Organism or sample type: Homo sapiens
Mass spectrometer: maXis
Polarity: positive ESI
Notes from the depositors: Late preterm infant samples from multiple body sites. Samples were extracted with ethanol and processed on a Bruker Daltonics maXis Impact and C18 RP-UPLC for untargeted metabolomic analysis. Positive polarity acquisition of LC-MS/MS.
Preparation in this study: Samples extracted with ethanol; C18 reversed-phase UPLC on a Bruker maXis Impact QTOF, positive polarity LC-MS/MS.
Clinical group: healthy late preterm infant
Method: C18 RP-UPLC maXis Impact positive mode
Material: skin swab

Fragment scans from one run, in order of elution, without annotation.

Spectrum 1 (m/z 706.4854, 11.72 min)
706.4849=1000,679.4625=34,621.4199=42,563.3788=27,525.3517=30,505.3354=44,496.3326=38,467.3100=39,447.2957=40,438.7907=36,438.2895=53,409.2667=41,380.2494=36,365.1382=60

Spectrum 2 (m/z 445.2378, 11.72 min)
445.2384=407,443.3367=1000,443.2605=45,399.2281=65,389.1723=101,333.1053=52,315.1046=59

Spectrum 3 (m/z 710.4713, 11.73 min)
708.1566=50,707.8210=96,707.4879=226,707.1538=667,706.8210=1000,706.4818=141,679.4614=20,366.1421=38,365.1348=101

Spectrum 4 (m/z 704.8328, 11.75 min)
679.4636=844,621.4209=775,563.3799=609,525.3536=621,505.3365=693,496.3300=997,467.3093=977,447.2942=877,438.7897=596,438.2894=1000,409.2689=854,389.2504=751,380.2448=747,365.1354=655

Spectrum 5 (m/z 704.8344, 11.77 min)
679.4629=778,621.4212=721,563.3774=559,525.3562=631,505.3363=569,496.8322=586,496.3293=717,467.3094=851,447.2950=822,438.2893=1000,409.2664=890,389.2516=576,365.1376=560,351.2253=429

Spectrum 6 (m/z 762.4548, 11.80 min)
708.1392=26,707.8181=73,707.4886=145,707.1512=280,706.8187=676,706.4853=1000,706.1488=822,706.0364=25,705.8038=26

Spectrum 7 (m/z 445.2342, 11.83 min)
445.2397=620,443.3359=1000,399.2413=63,389.1689=159,333.1072=65,259.0442=95,179.0666=118

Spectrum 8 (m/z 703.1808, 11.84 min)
679.4633=691,621.4209=621,563.3788=686,525.3500=585,505.3368=666,496.3282=790,467.3126=933,447.2932=692,438.7906=604,438.2888=973,409.7698=477,409.2699=1000,389.2521=750,380.2486=572

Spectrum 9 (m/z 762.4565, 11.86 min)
707.8289=37,707.4903=169,707.1539=362,706.8213=598,706.4872=1000,706.1481=842

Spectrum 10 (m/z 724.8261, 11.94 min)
724.8253=1000,706.1552=78,679.4628=109,661.4439=88,621.4134=206,505.3345=100,496.3243=119,467.3124=106,447.2929=138,438.2824=218,409.7704=109,409.2650=211,400.2649=88,313.2004=153

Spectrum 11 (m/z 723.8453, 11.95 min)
680.4699=342,679.4624=579,621.4299=582,525.8409=438,505.3385=415,496.3260=484,467.3098=523,466.2933=342,447.2915=359,439.2903=359,438.2879=829,409.2680=1000,380.2429=457,117.0906=428

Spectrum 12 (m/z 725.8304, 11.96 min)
725.8311=1000,679.4649=28,621.4213=38,554.3711=27,525.3555=55,496.3294=30,438.7854=25,438.2881=59,409.2647=35,389.2524=29,380.2494=24,371.2415=22,233.1779=22,175.1296=29

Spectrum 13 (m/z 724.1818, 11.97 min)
679.4705=488,621.4171=488,563.3807=904,554.3671=440,505.3346=740,496.8338=564,496.3308=1000,467.3043=684,447.2994=444,438.2901=512,409.7715=520,409.2666=736,389.2549=720,117.0932=548

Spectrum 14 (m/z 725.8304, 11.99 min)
725.8318=1000,679.4503=28,554.3773=20,525.8549=23,525.3521=31,496.8318=29,496.3287=49,467.3034=38,447.2906=34,438.7935=20,438.2863=56,409.7733=20,409.2701=24,186.1216=21

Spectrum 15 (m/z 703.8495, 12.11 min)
438.2885=193,366.1386=184,365.1373=1000,233.1777=268,175.1339=322,166.1254=172,157.1227=239,117.0901=622,115.0747=376

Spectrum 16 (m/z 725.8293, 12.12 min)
725.8307=1000,679.4609=12,621.4155=8,525.3472=15,505.3394=8,496.8315=11,496.3252=13,467.8127=12,467.3082=9,438.7887=9,438.2868=15,409.2648=15,389.2551=12,380.2469=11

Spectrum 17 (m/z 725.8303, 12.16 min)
725.8309=1000,706.8101=21,706.4766=13,496.3394=10,467.8000=12,467.3086=10,447.2889=18,438.2860=24,388.8527=11,371.2475=11,320.8640=31,226.9536=16,186.1240=11,158.9642=16

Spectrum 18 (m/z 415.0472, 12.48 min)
283.0257=197,265.0137=68,239.0001=163,230.9972=43,220.9903=40,212.9840=143,195.0102=113,176.9996=56,168.9955=45,150.9819=113,150.0621=103,149.0597=1000,106.0353=44,105.0332=360
